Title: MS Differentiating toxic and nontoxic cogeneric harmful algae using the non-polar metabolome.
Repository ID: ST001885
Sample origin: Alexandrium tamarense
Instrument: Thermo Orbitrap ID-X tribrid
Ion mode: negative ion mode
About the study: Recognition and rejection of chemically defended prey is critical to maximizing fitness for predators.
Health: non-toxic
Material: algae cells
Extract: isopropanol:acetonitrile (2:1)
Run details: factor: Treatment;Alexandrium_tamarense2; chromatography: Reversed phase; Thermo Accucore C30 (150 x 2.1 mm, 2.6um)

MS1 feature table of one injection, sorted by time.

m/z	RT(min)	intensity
733.599	3.72	2.9e5
567.499	3.72	2.9e5
653.572	3.72	2.8e5
775.646	3.72	2.7e5
791.641	3.72	2.7e5
779.677	3.72	2.7e5
647.562	3.72	2.5e5
311.296	3.72	2.4e5
681.604	3.72	2.4e5
833.688	3.72	2.3e5
847.703	3.72	2.3e5
651.593	3.72	2.1e5
753.625	3.72	2.0e5
681.567	3.72	2.0e5
793.620	3.72	2.0e5
779.604	3.72	2.0e5
861.683	3.72	1.9e5
653.536	3.72	1.9e5
752.613	3.72	1.9e5
877.678	3.72	1.8e5
611.552	3.72	1.8e5
789.662	3.72	1.6e5
496.446	3.72	1.6e5
907.725	3.72	1.6e5
666.539	3.72	1.5e5
709.635	3.72	1.5e5
619.567	3.72	1.5e5
919.725	3.72	1.4e5
231.932	3.72	1.4e5
665.572	3.73	5.5e5
523.474	3.73	4.6e5
565.483	3.73	4.5e5
637.577	3.73	3.8e5
721.635	3.73	3.7e5
793.656	3.73	3.3e5
299.099	3.73	3.1e5
608.534	3.73	3.1e5
779.641	3.73	3.0e5
1239.652	3.73	3.0e5
667.588	3.73	3.0e5
